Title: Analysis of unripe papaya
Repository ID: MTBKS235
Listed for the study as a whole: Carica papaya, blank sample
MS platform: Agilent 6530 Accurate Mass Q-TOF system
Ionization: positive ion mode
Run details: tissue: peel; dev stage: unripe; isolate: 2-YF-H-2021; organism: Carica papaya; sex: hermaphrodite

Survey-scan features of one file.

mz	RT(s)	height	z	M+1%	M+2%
261.241	1955	1.4e3	-	-	-
308.277	1955	1.4e3	-	-	-
408.310	1956	1.3e3	-	-	-
227.105	1956	1.3e3	-	-	-
230.247	1956	2.0e3	-	-	-
185.100	1957	1.6e3	-	-	-
430.388	1957	3.0e3	-	-	-
748.037	1959	1.4e3	-	-	-
158.153	1960	1.3e3	-	-	-
150.026	1960	2.9e3	-	-	-
185.094	1960	1.9e3	-	-	-
228.197	1960	1.7e3	-	-	-
324.217	1960	1.3e3	-	-	-
590.427	1961	1.8e3	-	-	-
660.489	1961	1.3e3	-	-	-
924.014	1962	2.3e3	-	-	-
102.088	1962	1.4e3	-	-	-
158.967	1962	1.2e3	-	-	-
556.432	1963	1.1e3	-	-	-
658.507	1964	1.2e3	-	-	-
247.228	1964	1.2e3	-	-	-
308.278	1964	1.2e3	-	-	-
228.197	1965	1.9e3	-	-	-
546.400	1965	1.5e3	-	-	-
427.376	1965	1.3e3	-	-	-
193.144	1966	1.3e3	-	-	-
572.436	1966	1.9e3	1	40	-
322.174	1967	1.4e3	-	-	-
141.958	1967	1.4e3	-	-	-
419.315	1968	1.2e3	-	-	-
380.336	1969	2.3e3	-	-	-
363.310	1969	1.3e3	-	-	-
102.086	1970	1.2e3	-	-	-
274.273	1970	1.5e3	-	-	-
158.966	1970	1.3e3	-	-	-
185.095	1971	2.1e3	-	-	-
261.240	1971	1.3e3	-	-	-
616.460	1971	1.5e3	-	-	-
115.078	1972	1.3e3	-	-	-
694.142	1972	1.6e3	-	-	-
512.405	1972	1.5e3	-	-	-
363.306	1972	1.3e3	-	-	-
616.464	1973	1.6e3	-	-	-
239.132	1973	3.0e3	-	-	-
502.375	1973	1.2e3	-	-	-
484.383	1974	2.9e3	-	-	-
614.481	1974	1.5e3	-	-	-
247.227	1974	1.2e3	-	-	-
163.130	1975	1.8e3	-	-	-
141.958	1975	1.3e3	-	-	-
102.088	1975	1.3e3	-	-	-
308.278	1975	1.4e3	-	-	-
228.195	1976	1.8e3	-	-	-
363.310	1976	1.4e3	-	-	-
419.315	1976	1.2e3	-	-	-
274.273	1977	1.4e3	-	-	-
408.311	1978	1.6e3	-	-	-
321.166	1978	1.2e3	-	-	-
512.413	1978	1.2e3	-	-	-
336.304	1978	1.5e3	-	-	-
158.153	1979	1.5e3	-	-	-
308.279	1979	1.5e3	-	-	-
396.331	1980	2.9e3	-	-	-
427.374	1981	1.3e3	-	-	-
380.333	1983	1.9e3	-	-	-
468.379	1983	1.7e3	-	-	-
380.335	1984	1.7e3	-	-	-
284.330	1984	1.8e3	-	-	-
419.313	1984	1.4e3	-	-	-
218.211	1984	1.3e3	-	-	-
193.143	1984	1.4e3	-	-	-
360.361	1985	1.9e3	-	-	-
556.441	1985	1.3e3	-	-	-
239.131	1986	2.6e3	-	-	-
304.299	1987	1.2e3	-	-	-
400.377	1987	2.2e3	1	42	-
353.139	1987	1.3e3	-	-	-
228.194	1987	1.8e3	-	-	-
419.313	1988	1.2e3	-	-	-
336.309	1988	1.9e3	-	-	-
570.455	1988	1.6e3	-	-	-
149.023	1989	2.1e3	-	-	-
291.252	1989	1.2e3	-	-	-
102.088	1989	1.4e3	-	-	-
228.200	1990	1.7e3	-	-	-
419.315	1990	1.5e3	-	-	-
319.284	1992	1.9e3	-	-	-
424.345	1992	1.8e3	-	-	-
218.211	1992	1.3e3	-	-	-
193.141	1992	1.2e3	-	-	-
335.277	1992	1.2e3	-	-	-
228.195	1992	1.5e3	-	-	-
688.518	1992	1.4e3	-	-	-
163.133	1993	1.4e3	-	-	-
274.273	1993	1.6e3	-	-	-
468.386	1994	1.4e3	-	-	-
748.037	1994	1.4e3	-	-	-
427.377	1994	1.3e3	-	-	-
424.353	1994	1.9e3	-	-	-
163.130	1994	1.6e3	-	-	-
366.314	1994	1.2e3	-	-	-
254.248	1995	1.5e3	-	-	-
102.084	1996	1.2e3	-	-	-
644.491	1996	1.7e3	-	-	-
408.307	1996	1.4e3	-	-	-
427.378	1997	1.7e3	-	-	-
284.331	1997	1.6e3	-	-	-
748.037	1998	1.6e3	-	-	-
340.396	1998	1.2e3	-	-	-
158.963	1998	1.3e3	-	-	-
193.144	1998	1.2e3	-	-	-
275.262	1999	1.2e3	-	-	-
644.495	1999	2.3e3	-	-	-
572.437	2000	2.0e3	-	-	-
284.330	2000	1.7e3	-	-	-
149.023	2000	1.9e3	-	-	-
419.314	2001	1.5e3	-	-	-
308.278	2001	1.2e3	-	-	-
275.261	2002	1.3e3	-	-	-
246.242	2002	1.2e3	-	-	-
185.096	2003	2.3e3	-	-	-
419.316	2003	1.5e3	-	-	-
149.025	2004	1.4e3	-	-	-
427.377	2004	1.2e3	-	-	-
335.276	2004	1.2e3	-	-	-
319.281	2004	1.2e3	-	-	-
228.197	2004	1.8e3	-	-	-
284.329	2005	1.6e3	-	-	-
274.273	2005	1.6e3	-	-	-
526.429	2006	1.7e3	-	-	-
572.435	2006	2.0e3	-	-	-
336.307	2006	1.3e3	-	-	-
408.310	2007	1.4e3	-	-	-
102.086	2007	1.3e3	-	-	-
380.313	2008	1.6e3	-	-	-
319.285	2008	1.2e3	-	-	-
427.377	2008	1.4e3	-	-	-
193.146	2008	1.3e3	-	-	-
468.387	2008	1.5e3	-	-	-
482.397	2008	1.2e3	-	-	-
419.313	2009	1.7e3	-	-	-
185.095	2009	2.1e3	-	-	-
694.141	2009	1.7e3	-	-	-
391.282	2010	1.1e3	-	-	-
274.270	2011	1.4e3	-	-	-
380.327	2011	1.2e3	-	-	-
102.088	2012	1.6e3	-	-	-
557.443	2013	1.8e3	-	-	-
391.285	2013	1.5e3	-	-	-
308.277	2013	1.2e3	-	-	-
408.309	2013	1.6e3	-	-	-
193.145	2014	1.2e3	-	-	-
424.358	2014	1.5e3	-	-	-
427.375	2015	1.5e3	-	-	-
275.259	2015	2.1e3	-	-	-
218.208	2015	1.3e3	-	-	-
261.239	2017	1.2e3	-	-	-
438.368	2017	1.2e3	-	-	-
279.159	2017	1.9e3	-	-	-
141.113	2018	1.2e3	-	-	-
228.196	2018	1.5e3	-	-	-
748.038	2018	1.3e3	-	-	-
528.411	2019	2.2e3	-	-	-
380.334	2019	1.8e3	-	-	-
228.199	2019	1.8e3	-	-	-
391.287	2019	1.2e3	-	-	-
408.307	2019	1.6e3	-	-	-
468.391	2019	1.4e3	-	-	-
308.279	2020	1.4e3	-	-	-
336.299	2020	1.8e3	-	-	-
424.355	2020	1.6e3	-	-	-
291.251	2020	1.2e3	-	-	-
319.279	2020	1.2e3	-	-	-
513.417	2021	1.9e3	-	-	-
193.144	2021	1.4e3	-	-	-
391.282	2021	1.4e3	-	-	-
274.273	2023	1.6e3	-	-	-
408.307	2023	1.2e3	-	-	-
158.964	2024	1.1e3	-	-	-
482.405	2024	1.6e3	-	-	-
335.278	2025	1.4e3	-	-	-
102.086	2025	1.3e3	-	-	-
114.092	2025	2.0e3	-	-	-
424.359	2025	1.7e3	-	-	-
380.334	2025	1.5e3	-	-	-
279.160	2025	1.4e3	-	-	-
526.429	2025	1.2e3	-	-	-
103.955	2025	1.5e3	-	-	-
149.023	2025	2.4e3	-	-	-
163.131	2025	1.6e3	-	-	-
228.197	2026	2.1e3	-	-	-
158.153	2026	1.4e3	-	-	-
102.089	2027	1.4e3	-	-	-
163.038	2027	1.5e3	-	-	-
163.128	2027	1.3e3	-	-	-
293.175	2028	2.6e3	-	-	-
284.330	2028	1.6e3	-	-	-
391.285	2028	1.4e3	-	-	-
304.299	2029	1.3e3	-	-	-
158.081	2029	2.0e3	-	-	-
291.251	2029	1.3e3	-	-	-
102.086	2029	1.3e3	-	-	-
438.372	2029	1.3e3	-	-	-
336.305	2031	1.6e3	-	-	-
163.131	2031	1.4e3	-	-	-
556.438	2031	1.1e3	-	-	-
304.295	2032	1.2e3	-	-	-
228.195	2033	2.0e3	-	-	-
438.373	2033	1.5e3	-	-	-
185.096	2034	2.1e3	-	-	-
287.218	2034	1.9e3	-	-	-
407.335	2035	1.9e3	-	-	-
158.154	2035	1.6e3	-	-	-
556.440	2035	1.2e3	-	-	-
694.142	2035	1.7e3	-	-	-
408.319	2035	1.6e3	-	-	-
139.001	2036	1.2e3	-	-	-
748.038	2036	1.4e3	-	-	-
102.084	2037	1.4e3	-	-	-
246.241	2037	1.2e3	-	-	-
434.275	2037	3.0e3	-	-	-
827.440	2037	1.2e3	-	-	-
185.088	2038	3.0e3	-	-	-
441.187	2038	2.9e3	1	37	-
259.152	2038	1.5e3	-	-	-
273.097	2038	1.4e3	-	-	-
482.402	2038	1.3e3	-	-	-
449.295	2038	1.3e3	-	-	-
129.018	2038	2.0e3	-	-	-
304.299	2038	1.4e3	-	-	-
149.024	2038	1.3e3	-	-	-
228.228	2038	2.9e3	-	-	-
185.091	2038	2.8e3	-	-	-
556.445	2039	1.3e3	-	-	-
335.281	2039	1.3e3	-	-	-
275.261	2039	1.5e3	-	-	-
228.223	2039	2.5e3	-	-	-
284.330	2039	1.7e3	-	-	-
924.012	2040	2.0e3	-	-	-
274.275	2040	1.8e3	-	-	-
279.159	2040	1.6e3	-	-	-
694.141	2040	1.5e3	-	-	-
438.377	2040	2.0e3	-	-	-
482.409	2040	1.2e3	-	-	-
289.238	2040	1.9e3	-	-	-
485.388	2040	1.3e3	-	-	-
427.376	2041	1.8e3	-	-	-
163.129	2041	1.4e3	-	-	-
306.264	2041	1.4e3	-	-	-
408.312	2041	1.4e3	-	-	-
482.405	2042	1.2e3	-	-	-
341.266	2042	1.8e3	-	-	-
410.346	2042	1.2e3	-	-	-
864.519	2043	1.1e3	-	-	-
279.163	2043	1.3e3	-	-	-
352.305	2043	2.4e3	-	-	-
408.310	2044	1.5e3	-	-	-
193.143	2044	1.4e3	-	-	-
924.014	2045	2.1e3	-	-	-
102.087	2045	1.6e3	-	-	-
185.094	2046	2.2e3	-	-	-
218.208	2046	1.3e3	-	-	-
304.249	2046	2.8e3	-	-	-
200.170	2046	1.2e3	-	-	-
287.221	2047	2.5e3	-	-	-
297.242	2047	1.6e3	-	-	-
304.295	2047	1.5e3	-	-	-
404.240	2047	1.3e3	-	-	-
300.289	2048	2.4e3	-	-	-
246.243	2048	1.3e3	-	-	-
69.070	2048	1.2e3	-	-	-
556.440	2048	1.2e3	-	-	-
335.277	2048	1.2e3	-	-	-
600.464	2049	1.4e3	-	-	-
482.405	2049	1.3e3	-	-	-
572.437	2050	2.2e3	-	-	-
391.285	2051	1.7e3	-	-	-
163.133	2051	1.3e3	-	-	-
363.308	2051	1.3e3	-	-	-
820.498	2051	1.2e3	-	-	-
230.247	2051	2.3e3	-	-	-
228.204	2051	1.7e3	-	-	-
163.131	2051	1.5e3	-	-	-
394.351	2052	1.4e3	-	-	-
149.026	2052	1.2e3	-	-	-
193.144	2052	1.6e3	-	-	-
308.278	2053	1.3e3	-	-	-
228.194	2053	1.3e3	-	-	-
404.239	2053	1.2e3	-	-	-
102.090	2054	1.5e3	-	-	-
279.159	2054	1.2e3	-	-	-
408.314	2054	1.4e3	-	-	-
228.199	2055	1.8e3	-	-	-
427.376	2055	1.8e3	1	34	-
300.288	2055	1.1e3	-	-	-
274.273	2056	1.8e3	-	-	-
694.140	2056	1.8e3	-	-	-
218.212	2056	1.4e3	-	-	-
748.037	2056	1.3e3	-	-	-
102.087	2056	1.5e3	-	-	-
424.283	2056	1.4e3	-	-	-
291.251	2056	1.3e3	-	-	-
98.061	2057	2.0e3	-	-	-
408.308	2058	1.6e3	-	-	-
584.474	2058	1.2e3	-	-	-
424.363	2058	2.2e3	-	-	-
394.345	2058	1.4e3	-	-	-
308.282	2058	1.3e3	-	-	-
304.298	2058	1.3e3	-	-	-
246.241	2058	1.2e3	-	-	-
228.194	2059	1.9e3	-	-	-
114.091	2059	1.9e3	-	-	-
424.358	2060	2.1e3	-	-	-
284.330	2061	1.4e3	-	-	-
102.084	2063	1.2e3	-	-	-
660.490	2064	1.6e3	-	-	-
468.386	2064	1.8e3	-	-	-
163.131	2064	1.6e3	-	-	-
380.334	2064	2.4e3	-	-	-
425.215	2064	1.5e3	-	-	-
427.300	2064	1.3e3	-	-	-
158.153	2065	1.5e3	-	-	-
279.162	2065	1.2e3	-	-	-
694.141	2065	1.8e3	-	-	-
408.310	2065	1.6e3	-	-	-
185.095	2066	2.3e3	-	-	-
275.261	2066	1.4e3	-	-	-
498.401	2066	1.2e3	-	-	-
391.286	2066	1.5e3	-	-	-
512.414	2066	1.4e3	-	-	-
226.180	2067	1.1e3	-	-	-
924.015	2067	2.3e3	-	-	-
748.039	2067	1.5e3	-	-	-
308.282	2068	1.3e3	-	-	-
279.157	2068	1.3e3	-	-	-
556.440	2069	1.4e3	-	-	-
438.376	2069	1.2e3	-	-	-
136.021	2069	1.2e3	-	-	-
468.386	2070	1.8e3	-	-	-
572.437	2070	2.1e3	-	-	-
394.350	2070	1.3e3	-	-	-
424.359	2071	2.0e3	-	-	-
218.211	2071	1.4e3	-	-	-
445.116	2071	1.4e3	-	-	-
463.130	2071	1.2e3	-	-	-
158.081	2071	1.9e3	-	-	-
193.143	2071	1.8e3	-	-	-
308.277	2071	1.5e3	-	-	-
185.095	2072	2.1e3	-	-	-
157.062	2073	1.2e3	-	-	-
163.131	2073	1.6e3	-	-	-
427.376	2073	2.0e3	-	-	-
207.161	2073	1.2e3	-	-	-
616.463	2074	2.1e3	-	-	-
102.087	2074	1.4e3	-	-	-
304.296	2074	1.2e3	-	-	-
228.197	2075	2.1e3	-	-	-
382.439	2075	1.8e3	-	-	-
279.159	2075	1.3e3	-	-	-
424.354	2076	2.1e3	-	-	-
274.273	2076	1.6e3	-	-	-
185.095	2077	2.0e3	-	-	-
158.964	2077	1.2e3	-	-	-
748.038	2078	1.5e3	-	-	-
424.359	2078	1.9e3	-	-	-
218.209	2079	1.5e3	-	-	-
274.276	2079	1.5e3	-	-	-
246.241	2079	1.3e3	-	-	-
319.284	2079	1.3e3	-	-	-
694.142	2080	1.8e3	1	41	-
279.155	2080	1.2e3	-	-	-
419.319	2080	2.5e3	-	-	-
308.283	2080	1.2e3	-	-	-
102.083	2080	1.2e3	-	-	-
352.306	2081	2.9e3	-	-	-
193.144	2081	1.4e3	-	-	-
336.312	2082	1.3e3	-	-	-
274.271	2082	1.4e3	-	-	-
748.039	2082	1.3e3	-	-	-
341.398	2083	1.8e3	-	-	-
163.130	2083	1.8e3	-	-	-
391.288	2083	1.4e3	-	-	-
408.309	2083	1.6e3	-	-	-
420.321	2083	1.2e3	-	-	-
924.015	2084	2.1e3	-	-	-
279.159	2084	1.2e3	-	-	-
261.110	2085	2.8e3	-	-	-
284.330	2086	1.3e3	-	-	-
336.310	2086	1.9e3	-	-	-
408.312	2086	1.5e3	-	-	-
304.299	2087	1.2e3	-	-	-
228.198	2087	1.6e3	-	-	-
193.141	2087	1.3e3	-	-	-
341.395	2089	1.5e3	-	-	-
185.094	2089	2.0e3	-	-	-
308.278	2089	1.6e3	-	-	-
158.081	2090	1.8e3	-	-	-
391.285	2090	1.6e3	-	-	-
415.319	2090	2.4e3	-	-	-
434.333	2090	2.2e3	-	-	-
